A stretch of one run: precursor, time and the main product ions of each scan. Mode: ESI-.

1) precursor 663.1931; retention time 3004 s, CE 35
mz,intensity
545.2419,20
563.2051,5
605.2055,3
619.2000,100
645.1946,38

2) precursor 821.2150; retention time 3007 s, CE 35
mz,intensity
777.2722,100

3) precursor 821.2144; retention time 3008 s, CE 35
mz,intensity
777.1876,100

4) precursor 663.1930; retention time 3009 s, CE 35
mz,intensity
297.3338,3
487.0255,9
531.6185,5
546.3058,7
619.3537,16
620.1102,100
620.7498,5
626.8210,5
645.2962,6
646.2125,40

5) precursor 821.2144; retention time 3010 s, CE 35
mz,intensity
777.1769,100

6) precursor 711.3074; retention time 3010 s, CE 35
mz,intensity
417.2042,4
533.3190,9
534.6063,7
535.4086,14
651.4424,7
666.3554,5
667.4026,100
668.2811,5
669.6231,4
679.3430,3
688.7170,3
692.4654,10
693.3734,12

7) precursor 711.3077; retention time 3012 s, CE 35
mz,intensity
534.4036,3
667.4396,100

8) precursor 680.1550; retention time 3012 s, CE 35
mz,intensity
335.3026,5
337.2867,6
341.2928,6
399.1348,3
422.3141,10
455.3597,3
503.3624,19
504.1679,6
515.2063,4
517.4611,19
535.2342,7
545.0646,10
546.3802,11
557.6889,6
561.4072,4
568.0981,3
573.2444,5
585.4127,3
587.3280,8
597.4572,9
617.3723,7
619.2856,30
631.5742,6
636.2396,10
637.2405,8
643.4676,20
647.2252,12
661.3483,100
670.4088,7

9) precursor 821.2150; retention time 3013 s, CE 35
mz,intensity
777.2394,8
778.2540,100
804.0651,4

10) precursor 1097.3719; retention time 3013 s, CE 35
mz,intensity
399.2372,3
537.1876,4
587.3137,4
805.3092,5
920.9340,30
921.5459,100
1053.2587,19
1053.9563,7

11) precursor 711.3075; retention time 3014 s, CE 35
mz,intensity
667.4003,100

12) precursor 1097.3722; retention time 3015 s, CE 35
mz,intensity
509.2915,9
551.3772,5
565.4884,3
605.2673,4
653.0120,4
903.5850,10
921.3531,100
947.6417,4
1017.6118,5
1035.6006,6
1037.5844,4
1053.4941,33
1054.3062,3

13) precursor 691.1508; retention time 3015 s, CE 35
mz,intensity
439.2177,4
545.3661,5
563.1571,10
589.3354,31
590.3979,100
630.1493,4
646.2254,10
647.1909,12
648.5705,3

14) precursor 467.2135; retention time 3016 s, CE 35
mz,intensity
157.1058,12
160.9572,17
175.0349,43
224.9408,6
286.9741,3
291.2416,81
305.1915,4
331.2837,8
349.2244,23
361.3409,4
387.2487,13
394.1997,4
405.3379,17
407.2672,93
421.4078,29
423.4764,6
449.2167,100

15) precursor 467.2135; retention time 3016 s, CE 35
mz,intensity
156.9383,17
160.9706,22
172.8572,3
174.9587,26
291.2114,57
349.2703,16
387.3022,8
405.1772,15
407.2701,71
421.3118,22
423.0370,5
431.2063,3
448.1636,4
449.2831,100

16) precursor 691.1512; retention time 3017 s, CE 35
mz,intensity
545.3918,5
563.1891,5
572.3558,6
589.2501,16
590.3849,100
591.4174,4
646.4799,10
647.2914,11

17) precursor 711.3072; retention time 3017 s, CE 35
mz,intensity
343.3023,6
399.1820,54
417.1231,8
476.5458,6
481.3583,25
487.4148,4
494.5142,9
506.9898,12
531.7128,8
534.6765,12
535.3342,53
536.0053,8
549.4747,8
550.5676,25
567.2957,7
569.6665,5
589.5335,10
593.5799,7
613.7074,5
625.5785,10
647.1273,9
650.5194,9
651.6096,56
652.6570,13
667.4073,19
668.4670,100
669.3250,16
680.2800,18
682.2375,11
694.3909,38

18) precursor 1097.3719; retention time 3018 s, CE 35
mz,intensity
427.1132,7
486.4093,4
543.2295,6
563.3889,3
564.0848,5
587.2389,7
604.9772,6
711.2502,8
815.3508,9
920.7354,39
921.4098,100
951.3074,8
979.4967,7
1053.4109,58
1055.6565,5
1079.4370,12

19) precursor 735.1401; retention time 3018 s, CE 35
mz,intensity
647.1574,100
690.7709,5

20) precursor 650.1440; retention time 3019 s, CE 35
mz,intensity
293.3534,3
473.3506,43
487.3401,7
587.2180,5
588.3605,8
589.3785,16
590.1544,93
606.0957,4
607.2180,14
608.2524,100
631.4322,18
632.6080,6

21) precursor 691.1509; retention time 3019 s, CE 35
mz,intensity
397.2562,4
515.3478,6
563.3062,9
589.4843,28
590.2612,100
630.4622,4
646.0724,13
647.1171,18
648.4850,7

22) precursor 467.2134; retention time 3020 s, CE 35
mz,intensity
157.0291,16
159.0677,4
160.9272,13
175.0111,37
291.1674,69
320.3815,4
349.2728,11
387.4270,9
405.3628,15
407.2375,44
421.1483,7
430.2995,5
431.4588,4
449.3260,100

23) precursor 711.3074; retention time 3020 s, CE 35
mz,intensity
255.1925,4
279.2556,14
481.1211,7
508.1889,4
516.3329,23
525.0182,5
533.5384,7
535.2515,61
536.2977,6
538.2218,16
539.4816,7
545.1638,8
578.5678,19
626.2837,17
649.3995,10
651.5944,44
652.3827,19
668.5424,100
669.3626,15
670.3443,6
690.0508,9
693.4901,23

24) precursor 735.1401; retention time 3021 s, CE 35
mz,intensity
647.1982,100
690.4997,4

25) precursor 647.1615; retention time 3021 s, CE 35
mz,intensity
587.1874,65
605.1856,100

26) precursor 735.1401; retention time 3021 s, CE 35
mz,intensity
269.1052,13
439.3719,7
456.2173,6
474.2293,5
476.1228,5
489.2028,5
499.0497,8
511.3961,5
516.3465,6
545.1492,11
559.3707,53
560.4592,11
563.2754,22
564.0880,8
573.5078,15
591.1278,6
601.5112,5
613.3329,8
615.2542,15
629.2776,11
631.5659,7
645.2653,6
646.2361,14
647.1065,14
648.2736,98
649.4495,100
650.3416,43
657.2863,9
673.2366,6
674.2491,6
675.2562,10
691.2510,73
691.9731,11
705.4965,7
717.2645,41
718.2586,14

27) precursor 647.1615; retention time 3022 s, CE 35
mz,intensity
473.3218,12
587.1897,10
588.4055,21
589.2581,97
605.2333,5
607.1493,100
631.3665,4

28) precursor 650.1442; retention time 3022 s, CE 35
mz,intensity
305.2413,4
428.1980,4
455.5093,14
473.3230,82
474.0779,4
487.4202,8
530.1350,3
587.4664,3
588.3910,18
589.2230,25
590.2077,80
605.4738,4
607.1065,32
608.2563,100
631.4125,25
632.1378,4
634.0991,4

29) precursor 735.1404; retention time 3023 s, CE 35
mz,intensity
559.3043,9
563.1757,12
647.1500,100
649.2436,23
691.3217,11
717.2490,11

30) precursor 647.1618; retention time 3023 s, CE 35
mz,intensity
587.2028,62
605.1782,100

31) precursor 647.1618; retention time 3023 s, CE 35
mz,intensity
473.3392,9
587.2756,10
588.1879,9
589.2553,100
605.2211,4
606.3171,18
607.2014,100

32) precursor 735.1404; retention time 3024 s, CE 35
mz,intensity
269.1207,6
269.8786,11
369.1741,6
410.1603,6
465.3684,8
474.4059,8
515.2975,9
516.1896,8
558.2669,7
559.3185,48
560.5616,32
563.2853,25
564.2649,13
591.3764,8
601.3965,9
604.4171,12
615.2328,6
635.3741,10
645.4899,22
647.4680,38
648.3592,47
649.3206,73
650.3063,46
651.7662,14
661.9721,6
664.6979,8
673.3380,8
675.1447,14
687.1542,11
691.3849,100
692.4523,40
693.4235,8
703.2053,8
706.5684,27
717.5988,78
718.6446,11

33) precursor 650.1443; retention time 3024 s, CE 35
mz,intensity
314.0975,3
347.3681,4
431.6864,3
454.9964,5
459.4065,4
473.4305,95
474.3488,6
487.3853,17
488.3654,7
491.3724,17
492.4908,4
505.3865,6
529.4639,3
546.2114,3
587.2267,17
588.2334,15
589.2392,16
590.2681,76
606.1749,4
607.1703,7
608.3239,100
613.1643,8
631.2814,52

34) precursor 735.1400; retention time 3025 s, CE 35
mz,intensity
271.1246,20
336.3117,17
359.3020,15
396.8014,10
416.1462,6
471.3303,7
473.2424,20
515.4202,13
527.1089,14
539.3276,6
541.5203,8
548.1213,6
556.5293,10
559.3998,72
560.3292,35
561.0495,8
563.2614,35
564.4267,14
573.4324,22
588.2874,11
599.1578,10
606.6299,8
633.6466,13
645.2024,11
648.1891,45
649.2871,100
650.1492,29
650.7534,10
669.4272,10
690.1744,7
691.4008,96
692.3808,27
705.4280,14
714.4427,11
717.2977,63
718.4562,55

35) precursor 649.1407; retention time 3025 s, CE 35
mz,intensity
473.3237,7
587.1835,8
588.2125,9
589.2746,79
605.1919,3
606.0425,16
607.3309,100
631.3052,4

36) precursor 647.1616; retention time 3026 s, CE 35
mz,intensity
587.1959,61
605.2047,100

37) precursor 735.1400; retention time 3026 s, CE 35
mz,intensity
284.9769,4
447.9759,4
515.1248,6
549.1454,5
558.6082,3
560.9339,7
561.6472,8
563.2422,4
574.7849,5
581.4451,3
617.5884,6
646.7934,8
647.5698,9
648.8815,100
650.9995,4
664.4631,4
674.1051,8
677.2051,8
693.3404,17
707.4518,13
710.5779,4
714.7075,8
718.3340,9
719.4100,17

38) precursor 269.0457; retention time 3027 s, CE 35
mz,intensity
106.8974,4
116.9278,11
148.9874,27
151.0402,14
157.1083,4
159.0522,12
160.9456,6
169.1145,7
180.9999,19
181.9768,6
183.0028,24
195.9509,13
197.0384,29
201.0077,21
210.0487,5
224.1824,30
225.0540,100
226.0331,7
227.0877,30
241.1824,8

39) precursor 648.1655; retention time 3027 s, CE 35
mz,intensity
587.2294,83
588.2332,86
605.1548,89
606.1767,100

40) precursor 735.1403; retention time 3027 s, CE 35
mz,intensity
271.0664,6
311.0350,19
337.0428,7
361.1212,6
454.4376,7
457.3252,8
466.8256,7
517.2407,15
519.0837,6
531.2986,11
537.0920,7
538.3138,5
557.2753,9
558.4785,8
559.3347,13
560.3039,12
561.2540,100
564.5982,12
578.4166,14
587.2404,15
593.3878,13
615.6627,10
617.3622,21
619.4337,6
649.1525,11
650.3917,43
651.4042,21
677.4603,13
683.3869,6
691.9743,12
693.2679,29
695.3911,12
707.5483,16
717.4460,8
718.5663,30
719.3856,14

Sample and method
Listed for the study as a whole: Petroselinum crispum, blank sample
MS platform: LTQ-FT (Thermo Fisher Scientific)
Run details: organism: Petroselinum crispum; tissue: shoot; treatment: greenhouse grown, 34S labeled; cultivar: Paramount
Data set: LC-MS analysis of parsley
